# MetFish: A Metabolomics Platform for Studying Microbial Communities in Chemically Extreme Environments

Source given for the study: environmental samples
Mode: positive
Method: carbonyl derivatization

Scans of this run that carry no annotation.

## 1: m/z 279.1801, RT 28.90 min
Strong [>25%]:
153.0033, 171.0139, 185.1074, 186.1108, 207.0865, 209.1024, 225.0973, 252.0687, 279.1805
Medium [5-25%]:
121.0135, 137.0084, 149.0233, 155.0191, 159.0906, 169.0752, 170.0837, 171.0868, 171.1040, 187.1142, 191.0917, 208.0876, 226.0980, 237.0456, 261.1701
Weak [<5%]:
157.0754, 172.0142

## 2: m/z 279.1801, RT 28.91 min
Strong [>25%]:
137.0086, 153.0033, 171.0139, 185.1073, 186.1109, 207.0866, 209.1024, 225.0972, 252.0686, 279.1805
Medium [5-25%]:
121.0137, 149.0234, 155.0190, 159.0903, 169.0749, 170.0836, 171.0870, 172.0134, 187.1144, 191.0920, 226.0985, 237.0452, 261.1693, 265.0772
Weak [<5%]:
154.0031, 157.0754, 171.1041, 208.0864

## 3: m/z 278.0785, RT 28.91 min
Strong [>25%]:
170.0837, 185.1073, 186.1107
Medium [5-25%]:
153.0033, 157.0761, 158.0965, 159.0910, 169.0757, 171.0138, 171.0871, 171.1042, 225.0971
Weak [<5%]:
144.0809, 203.0939, 207.0866

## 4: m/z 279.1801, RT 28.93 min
Strong [>25%]:
153.0033, 171.0139, 185.1074, 186.1107, 207.0867, 209.1023, 225.0972, 252.0687, 279.1804
Medium [5-25%]:
137.0085, 149.0233, 154.0030, 155.0190, 159.0908, 169.0754, 170.0838, 171.0871, 187.1141, 191.0911, 208.0880, 226.0983, 237.0458, 261.1697
Weak [<5%]:
121.0134, 157.0757, 171.1039, 265.0764

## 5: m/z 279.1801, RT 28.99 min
Strong [>25%]:
153.0034, 171.0139, 185.1073, 186.1106, 207.0866, 209.1022, 225.0972, 252.0686, 279.1804
Medium [5-25%]:
121.0137, 137.0083, 149.0232, 155.0189, 158.0963, 159.0908, 170.0835, 171.0870, 172.0134, 187.1142, 226.0987, 237.0450, 261.1696
Weak [<5%]:
169.0750, 191.0916, 208.0878, 265.0763

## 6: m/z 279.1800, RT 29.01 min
Strong [>25%]:
137.0084, 153.0033, 171.0139, 185.1073, 186.1107, 207.0866, 225.0971, 252.0685, 279.1805
Medium [5-25%]:
121.0134, 149.0233, 155.0191, 170.0840, 171.0869, 187.1139, 191.0916, 208.0886, 209.1023, 226.0981, 237.0451, 261.1700
Weak [<5%]:
159.0918, 171.1039, 172.0144

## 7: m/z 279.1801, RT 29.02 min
Strong [>25%]:
137.0083, 153.0032, 171.0138, 185.1072, 186.1106, 207.0864, 209.1021, 225.0970, 252.0684, 279.1803
Medium [5-25%]:
121.0133, 149.0231, 155.0188, 169.0756, 170.0833, 171.0869, 187.1143, 191.0919, 208.0868, 226.0984, 237.0448, 261.1696
Weak [<5%]:
154.0028, 159.0901, 172.0137

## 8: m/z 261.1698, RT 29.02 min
Strong [>25%]:
153.0033, 171.0139
Medium [5-25%]:
137.0084, 155.0189, 172.0135, 207.0864, 225.0972
Weak [<5%]:
121.0136

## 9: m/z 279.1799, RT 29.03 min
Strong [>25%]:
153.0033, 171.0139, 185.1073, 186.1107, 207.0866, 209.1022, 225.0971, 252.0685, 279.1805
Medium [5-25%]:
121.0134, 137.0085, 149.0232, 155.0190, 169.0747, 170.0837, 171.0869, 172.0137, 187.1142, 191.0918, 208.0879, 226.0984, 237.0454, 261.1697
Weak [<5%]:
154.0033, 159.0907

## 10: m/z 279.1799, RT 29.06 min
Strong [>25%]:
153.0033, 171.0139, 185.1073, 186.1108, 207.0866, 209.1023, 225.0972, 252.0687, 279.1805
Medium [5-25%]:
121.0136, 137.0085, 149.0233, 155.0191, 169.0752, 170.0836, 171.0871, 187.1141, 208.0882, 226.0990, 237.0452, 261.1696
Weak [<5%]:
154.0022, 159.0906, 265.0766

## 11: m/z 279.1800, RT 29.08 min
Strong [>25%]:
153.0033, 171.0138, 185.1072, 186.1107, 207.0866, 225.0971, 252.0686
Medium [5-25%]:
137.0084, 149.0233, 155.0188, 159.0905, 169.0750, 170.0838, 171.0875, 187.1140, 209.1022, 226.0987, 237.0450, 261.1694, 265.0767, 279.1804
Weak [<5%]:
144.0806, 157.0757, 191.0914

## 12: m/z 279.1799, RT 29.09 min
Strong [>25%]:
137.0085, 153.0033, 171.0139, 185.1073, 186.1107, 207.0866, 225.0972, 252.0686, 279.1806
Medium [5-25%]:
121.0136, 149.0232, 154.0029, 155.0190, 170.0837, 171.0869, 187.1142, 191.0916, 208.0875, 209.1024, 226.0986, 237.0449, 261.1700
Weak [<5%]:
169.0749, 172.0141, 265.0766

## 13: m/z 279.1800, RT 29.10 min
Strong [>25%]:
153.0033, 171.0139, 185.1073, 186.1107, 207.0866, 209.1023, 225.0972, 252.0687, 279.1804
Medium [5-25%]:
121.0139, 137.0084, 149.0233, 155.0189, 169.0748, 170.0834, 171.0869, 172.0145, 187.1139, 191.0922, 208.0875, 226.0986, 237.0455, 261.1701

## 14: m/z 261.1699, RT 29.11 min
Strong [>25%]:
137.0084, 153.0033, 171.0139
Medium [5-25%]:
155.0190, 172.0134, 207.0864, 225.0972
Weak [<5%]:
121.0138, 154.0028

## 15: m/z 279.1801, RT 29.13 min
Strong [>25%]:
153.0034, 171.0139, 185.1074, 186.1108, 207.0867, 225.0973, 252.0688, 279.1806
Medium [5-25%]:
137.0084, 149.0233, 155.0190, 170.0836, 171.0873, 187.1143, 208.0878, 209.1024, 226.0985, 237.0455, 261.1696
Weak [<5%]:
154.0030, 169.0757, 172.0136, 191.0919

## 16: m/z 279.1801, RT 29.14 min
Strong [>25%]:
153.0033, 171.0139, 185.1073, 207.0866, 209.1024, 225.0972, 252.0687, 279.1805
Medium [5-25%]:
121.0136, 137.0085, 149.0231, 155.0191, 170.0838, 171.0869, 186.1109, 191.0918, 208.0878, 226.0983, 237.0452, 261.1701
Weak [<5%]:
169.0760, 172.0142, 187.1140

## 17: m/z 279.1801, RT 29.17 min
Strong [>25%]:
153.0033, 171.0139, 185.1073, 186.1107, 207.0866, 225.0972, 252.0687, 279.1804
Medium [5-25%]:
121.0135, 137.0085, 149.0232, 155.0189, 169.0753, 170.0834, 171.0872, 172.0137, 187.1144, 191.0913, 208.0878, 209.1023, 226.0984, 236.0738, 237.0450, 261.1699
Weak [<5%]:
154.0028, 171.1042

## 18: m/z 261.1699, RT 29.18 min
Strong [>25%]:
153.0034, 171.0139
Medium [5-25%]:
137.0085, 155.0190, 172.0139, 207.0867, 209.1019, 225.0973

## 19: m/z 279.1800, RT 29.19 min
Strong [>25%]:
153.0034, 171.0139, 185.1073, 186.1108, 207.0867, 209.1023, 225.0973, 252.0688, 279.1806
Medium [5-25%]:
121.0135, 137.0085, 155.0191, 170.0836, 171.0873, 171.1043, 172.0138, 187.1143, 191.0916, 226.0983, 236.0738, 237.0452, 261.1698
Weak [<5%]:
149.0238, 154.0025, 159.0902, 169.0756, 208.0867

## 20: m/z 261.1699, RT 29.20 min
Strong [>25%]:
153.0034, 171.0139
Medium [5-25%]:
137.0085, 155.0191, 172.0138, 207.0862, 225.0975
Weak [<5%]:
121.0133, 154.0029

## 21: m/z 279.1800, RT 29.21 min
Strong [>25%]:
137.0084, 153.0034, 171.0139, 185.1073, 186.1108, 207.0867, 209.1023, 225.0973, 252.0688, 279.1806
Medium [5-25%]:
121.0136, 155.0192, 159.0907, 169.0751, 170.0836, 171.0871, 171.1021, 172.0138, 187.1143, 191.0914, 208.0874, 226.0985, 236.0741, 237.0451, 261.1698
Weak [<5%]:
149.0227, 154.0030

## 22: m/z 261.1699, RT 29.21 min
Strong [>25%]:
153.0034, 171.0139
Medium [5-25%]:
137.0085, 155.0190, 172.0131, 207.0867, 225.0969
Weak [<5%]:
121.0136, 154.0034, 209.1024

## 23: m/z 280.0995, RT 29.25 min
Strong [>25%]:
137.0084, 153.0033, 155.0192, 171.0139, 207.0866, 225.0972, 252.0686
Medium [5-25%]:
121.0134, 154.0029, 169.0756, 170.0832, 172.0136, 173.0103, 185.1072, 186.1101, 208.0877, 209.1024, 226.0983, 237.0450, 253.0717, 265.0753, 280.1000
Weak [<5%]:
154.9999

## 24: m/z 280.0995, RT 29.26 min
Strong [>25%]:
137.0084, 153.0033, 171.0139, 207.0865, 225.0971, 252.0686
Medium [5-25%]:
121.0134, 138.0084, 154.0031, 155.0189, 170.0843, 172.0139, 185.1073, 186.1104, 208.0886, 209.1021, 226.0985, 237.0449, 253.0710, 265.0758, 280.0999
Weak [<5%]:
169.0760, 210.1033, 261.1700

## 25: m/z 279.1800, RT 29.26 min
Strong [>25%]:
153.0034, 171.0139, 185.1073, 186.1108, 207.0865, 225.0973, 252.0686, 279.1803
Medium [5-25%]:
137.0085, 155.0190, 170.0835, 171.0887, 171.1028, 187.1142, 191.0916, 208.0871, 209.1023, 226.0986, 236.0747, 237.0448, 261.1696
Weak [<5%]:
121.0135, 157.0758, 159.0908, 169.0756, 172.0145

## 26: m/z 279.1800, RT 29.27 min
Strong [>25%]:
137.0084, 153.0033, 171.0139, 185.1073, 186.1107, 207.0866, 209.1023, 225.0971, 252.0687, 279.1804
Medium [5-25%]:
121.0138, 155.0189, 170.0838, 171.0873, 171.1040, 187.1139, 191.0918, 208.0873, 226.0979, 236.0742, 237.0452, 261.1703
Weak [<5%]:
154.0032, 169.0748, 172.0128

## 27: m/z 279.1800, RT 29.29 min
Strong [>25%]:
153.0034, 171.0139, 185.1072, 186.1108, 207.0865, 209.1024, 225.0973, 252.0686, 279.1804
Medium [5-25%]:
121.0136, 137.0084, 155.0188, 170.0840, 171.0871, 171.1040, 187.1139, 191.0922, 226.0986, 236.0741, 237.0448, 261.1701
Weak [<5%]:
169.0759, 172.0138, 237.0765

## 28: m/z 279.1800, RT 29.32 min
Strong [>25%]:
153.0034, 171.0139, 185.1073, 207.0866, 209.1023, 225.0972, 252.0687, 279.1806
Medium [5-25%]:
121.0136, 137.0085, 155.0190, 170.0835, 171.0874, 171.1042, 186.1108, 187.1143, 191.0914, 208.0886, 226.0981, 236.0741, 237.0448, 261.1697
Weak [<5%]:
154.0026, 169.0754, 172.0137

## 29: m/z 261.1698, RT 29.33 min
Strong [>25%]:
153.0034, 171.0139
Medium [5-25%]:
137.0085, 154.0030, 155.0190, 172.0135, 207.0864, 225.0974
Weak [<5%]:
121.0136

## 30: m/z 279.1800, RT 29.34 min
Strong [>25%]:
153.0034, 171.0139, 185.1073, 186.1108, 207.0867, 209.1023, 225.0972, 252.0686, 279.1805
Medium [5-25%]:
137.0085, 155.0188, 170.0836, 171.0873, 187.1140, 208.0879, 226.0978, 236.0743, 237.0458, 261.1691
Weak [<5%]:
121.0139, 149.0234, 169.0753, 171.1039, 172.0144, 191.0920

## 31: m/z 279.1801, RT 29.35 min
Strong [>25%]:
153.0033, 171.0139, 185.1073, 186.1109, 207.0866, 209.1024, 225.0972, 252.0687, 279.1803
Medium [5-25%]:
137.0084, 155.0190, 170.0831, 171.0873, 187.1145, 226.0981, 236.0741, 237.0450, 261.1698
Weak [<5%]:
121.0138, 154.0032, 171.1038, 172.0146, 191.0922, 208.0886

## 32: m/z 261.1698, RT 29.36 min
Strong [>25%]:
153.0034, 171.0139
Medium [5-25%]:
137.0085, 155.0190, 172.0136, 207.0866, 225.0973
Weak [<5%]:
121.0139

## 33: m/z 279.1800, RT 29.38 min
Strong [>25%]:
153.0033, 171.0139, 185.1073, 186.1108, 207.0866, 209.1023, 225.0972, 252.0687, 279.1805
Medium [5-25%]:
137.0084, 155.0190, 170.0838, 171.0874, 171.1042, 187.1145, 191.0914, 208.0876, 226.0987, 236.0742, 237.0451, 261.1696
Weak [<5%]:
121.0139, 149.0233, 172.0140

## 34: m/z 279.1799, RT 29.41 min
Strong [>25%]:
153.0034, 171.0139, 185.1072, 186.1108, 207.0866, 209.1023, 225.0973, 252.0687, 279.1806
Medium [5-25%]:
121.0136, 137.0085, 155.0191, 169.0747, 170.0837, 171.0871, 187.1145, 191.0921, 226.0981, 236.0742, 237.0453, 261.1697
Weak [<5%]:
171.1040, 172.0140, 208.0884

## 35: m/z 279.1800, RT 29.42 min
Strong [>25%]:
153.0033, 171.0139, 185.1074, 207.0865, 225.0972, 252.0688, 279.1804
Medium [5-25%]:
137.0085, 155.0190, 170.0838, 171.1037, 186.1107, 187.1142, 191.0915, 208.0878, 209.1023, 226.0986, 236.0741, 237.0460, 261.1700
Weak [<5%]:
154.0023, 171.0873

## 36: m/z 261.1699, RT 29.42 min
Strong [>25%]:
137.0085, 153.0034, 171.0139
Medium [5-25%]:
155.0191, 172.0139, 207.0863, 225.0972

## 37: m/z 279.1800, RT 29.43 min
Strong [>25%]:
137.0085, 153.0034, 171.0139, 185.1073, 186.1108, 207.0866, 209.1023, 225.0972, 252.0687, 279.1805
Medium [5-25%]:
121.0137, 155.0190, 170.0837, 171.0872, 187.1141, 191.0915, 208.0876, 226.0980, 236.0739, 237.0454, 261.1697
Weak [<5%]:
154.0028, 159.0907, 169.0754, 171.1042

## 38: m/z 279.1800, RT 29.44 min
Strong [>25%]:
153.0034, 171.0139, 185.1073, 186.1109, 207.0867, 209.1023, 225.0972, 252.0686, 279.1804
Medium [5-25%]:
121.0135, 137.0084, 155.0190, 170.0835, 171.0871, 187.1140, 191.0917, 226.0986, 236.0738, 237.0454, 261.1696
Weak [<5%]:
169.0751, 171.1040, 172.0136, 208.0876

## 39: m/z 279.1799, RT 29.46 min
Strong [>25%]:
137.0085, 153.0034, 171.0139, 185.1073, 186.1108, 207.0866, 209.1024, 225.0972, 252.0687, 279.1805
Medium [5-25%]:
121.0136, 155.0190, 169.0749, 170.0836, 171.0871, 187.1144, 191.0918, 226.0979, 236.0744, 237.0452, 261.1694
Weak [<5%]:
172.0139, 208.0872

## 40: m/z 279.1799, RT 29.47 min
Strong [>25%]:
153.0034, 171.0140, 185.1073, 186.1109, 207.0868, 209.1023, 225.0973, 252.0688, 279.1808
Medium [5-25%]:
121.0132, 137.0085, 155.0191, 170.0838, 171.0873, 187.1146, 191.0917, 208.0880, 226.0986, 236.0744, 237.0453, 261.1700
Weak [<5%]:
154.0034, 172.0135
